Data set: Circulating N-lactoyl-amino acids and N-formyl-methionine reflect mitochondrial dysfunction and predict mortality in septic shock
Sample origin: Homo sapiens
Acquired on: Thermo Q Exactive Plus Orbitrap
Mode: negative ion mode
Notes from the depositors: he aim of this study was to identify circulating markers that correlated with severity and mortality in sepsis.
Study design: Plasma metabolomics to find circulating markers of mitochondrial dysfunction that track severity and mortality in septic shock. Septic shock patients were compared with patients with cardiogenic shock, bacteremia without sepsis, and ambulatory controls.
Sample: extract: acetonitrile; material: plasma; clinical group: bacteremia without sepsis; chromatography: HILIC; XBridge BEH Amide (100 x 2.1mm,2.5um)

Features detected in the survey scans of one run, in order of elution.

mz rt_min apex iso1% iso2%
73.029 1.45 8.5e5 - -
206.997 1.45 7.7e5 - -
107.037 1.45 4.9e5 - -
269.212 1.45 3.7e5 - -
248.973 1.45 3.5e5 - -
224.563 1.45 2.8e5 - -
232.059 1.45 2.7e5 - -
114.936 1.45 1.6e5 - -
242.013 1.47 1.0e6 - -
505.274 1.47 7.8e5 - -
469.211 1.47 7.5e5 - -
178.992 1.47 7.1e5 - -
195.139 1.47 7.1e5 - -
183.102 1.47 5.2e5 - -
164.035 1.47 4.5e5 - -
126.017 1.47 3.2e5 - -
221.155 1.47 2.9e5 - -
866.590 1.49 1.0e6 48 -
193.123 1.49 7.8e5 - -
421.223 1.49 7.4e5 - -
183.139 1.49 7.3e5 - -
864.576 1.49 7.3e5 64 -
419.090 1.49 6.7e5 - -
192.981 1.49 3.8e5 - -
222.992 1.49 2.9e5 - -
245.093 1.49 2.8e5 - -
180.066 1.49 2.5e5 - -
477.243 1.51 7.7e5 - -
448.156 1.51 7.6e5 - -
137.024 1.51 4.1e5 - -
236.105 1.51 3.4e5 - -
825.581 1.51 3.0e5 - -
225.113 1.51 1.9e5 - -
762.507 1.53 8.4e5 - -
94.041 1.53 7.7e5 - -
91.281 1.53 7.7e5 - -
748.528 1.53 6.4e5 - -
823.562 1.53 5.7e5 - -
83.274 1.53 5.6e5 - -
814.562 1.53 5.1e5 - -
827.593 1.53 4.9e5 - -
108.020 1.53 4.7e5 - -
202.042 1.53 4.5e5 - -
291.996 1.53 4.2e5 - -
90.733 1.53 3.1e5 - -
84.009 1.53 2.9e5 - -
147.118 1.53 2.5e5 - -
76.527 1.53 2.4e5 - -
774.546 1.53 2.3e5 - -
95.025 1.53 2.3e5 - -
73.008 1.53 1.4e5 - -
373.274 1.55 9.5e5 - -
764.523 1.55 9.2e5 - -
162.056 1.55 8.3e5 - -
352.096 1.55 7.1e5 - -
722.514 1.55 6.0e5 - -
412.286 1.55 5.7e5 - -
750.544 1.55 5.6e5 - -
155.071 1.55 4.5e5 - -
475.227 1.55 3.6e5 - -
375.292 1.55 3.3e5 - -
173.072 1.55 2.4e5 - -
94.030 1.55 2.2e5 - -
239.165 1.55 1.8e5 - -
266.083 1.55 1.8e5 - -
305.035 1.57 8.7e5 - -
740.524 1.57 8.6e5 - -
714.508 1.57 7.3e5 - -
742.538 1.57 6.4e5 - -
180.103 1.57 6.0e5 - -
451.201 1.57 5.9e5 - -
279.614 1.57 5.5e5 - -
191.039 1.57 3.9e5 - -
241.181 1.57 3.6e5 - -
93.013 1.57 3.5e5 - -
164.057 1.57 1.9e5 - -
217.144 1.59 9.1e5 - -
167.035 1.59 7.9e5 - -
82.954 1.59 6.2e5 - -
156.067 1.59 6.1e5 - -
227.997 1.59 4.2e5 - -
491.222 1.59 4.1e5 - -
155.108 1.59 2.1e5 - -
195.033 1.59 1.8e5 - -
360.102 1.61 9.4e5 - -
885.550 1.61 9.4e5 - -
167.108 1.61 8.8e5 - -
449.212 1.61 7.8e5 - -
496.274 1.61 7.7e5 - -
98.025 1.61 7.0e5 - -
128.035 1.61 6.5e5 - -
213.150 1.61 5.6e5 - -
253.145 1.61 5.5e5 - -
215.165 1.61 5.4e5 - -
221.082 1.61 4.3e5 - -
91.055 1.61 3.5e5 - -
189.095 1.61 3.2e5 - -
533.311 1.61 3.0e5 - -
84.951 1.61 2.8e5 - -
629.126 1.61 2.3e5 - -
201.982 1.61 1.9e5 - -
201.149 1.61 1.7e5 - -
127.051 1.61 1.3e5 - -
181.087 1.61 8.4e4 - -
389.270 1.63 8.5e5 - -
631.142 1.63 8.1e5 32 -
227.202 1.63 4.9e5 - -
759.565 1.63 4.5e5 - -
314.097 1.63 4.1e5 - -
211.134 1.63 4.0e5 - -
224.971 1.63 3.6e5 - -
449.291 1.63 2.3e5 - -
138.056 1.63 2.1e5 - -
375.203 1.63 1.6e5 - -
256.236 1.63 1.4e5 - -
286.133 1.63 1.3e5 - -
123.902 1.63 1.1e5 - -
183.102 1.65 8.8e5 10 -
263.129 1.65 4.5e5 19 -
211.059 1.65 3.4e5 - -
197.082 1.65 2.8e5 - -
258.008 1.65 2.5e5 - -
85.030 1.65 1.9e5 - -
553.186 1.65 1.5e5 - -
222.114 1.65 1.3e5 - -
122.025 1.65 7.2e4 - -
139.088 1.65 5.8e4 - -
283.109 1.66 3.8e5 - -
355.168 1.66 3.4e5 42 -
157.050 1.66 3.1e5 - -
334.049 1.66 1.2e5 - -
219.066 1.66 9.8e4 - -
182.064 1.66 9.1e4 - -
268.638 1.66 8.7e4 - -
90.010 1.66 6.8e4 - -
282.992 1.66 5.0e4 - -
582.378 1.68 6.8e5 21 -
141.092 1.68 4.5e5 - -
387.254 1.68 2.7e5 21 -
268.054 1.68 2.2e5 - -
113.036 1.68 1.6e5 - -
602.346 1.68 1.6e5 - -
644.137 1.68 1.5e5 - -
177.040 1.68 1.2e5 - -
178.051 1.68 1.2e5 - -
481.281 1.68 1.1e5 - -
509.312 1.68 5.9e4 - -
187.098 1.68 4.8e4 - -
580.362 1.70 8.3e5 30 -
578.346 1.70 8.0e5 34 -
287.612 1.70 4.2e5 - -
819.551 1.70 1.5e5 56 -
510.253 1.70 1.2e5 - -
561.331 1.70 1.2e5 - -
822.569 1.70 5.5e4 - -
128.072 1.70 5.0e4 - -
537.331 1.72 4.7e5 - -
480.309 1.72 2.9e5 - -
557.320 1.72 1.9e5 - -
552.330 1.72 1.5e5 - -
500.278 1.72 1.4e5 - -
261.631 1.72 9.1e4 - -
556.326 1.72 8.4e4 - -
524.278 1.72 8.0e4 - -
635.418 1.72 5.1e4 - -
247.003 1.72 4.6e4 - -
111.045 1.72 3.8e4 - -
83.025 1.74 6.3e5 - -
549.307 1.74 2.4e5 - -
512.770 1.74 2.4e5 - -
478.294 1.74 1.9e5 31 -
408.683 1.74 1.6e5 - -
129.105 1.74 1.6e5 - -
249.008 1.74 1.6e5 - -
256.144 1.74 1.3e5 - -
420.124 1.74 1.1e5 - -
296.633 1.74 1.0e5 - -
110.976 1.74 8.6e4 - -
129.066 1.74 5.7e4 - -
845.568 1.74 3.9e4 - -
335.186 1.74 3.4e4 - -
263.023 1.76 2.0e5 - -
243.900 1.76 1.1e5 - -
551.323 1.76 1.1e5 - -
821.566 1.76 1.0e5 - -
319.049 1.76 5.0e4 - -
584.233 1.76 4.9e4 - -
476.278 1.78 2.3e5 18 -
129.006 1.78 1.6e5 - -
315.127 1.78 1.5e5 - -
452.279 1.78 1.1e5 - -
161.914 1.78 1.1e5 - -
847.582 1.78 8.5e4 - -
214.033 1.78 8.3e4 - -
161.024 1.78 7.0e4 - -
180.054 1.78 5.7e4 - -
162.940 1.78 4.9e4 - -
257.070 1.78 4.9e4 - -
493.292 1.80 2.7e5 - -
153.019 1.80 8.1e4 - -
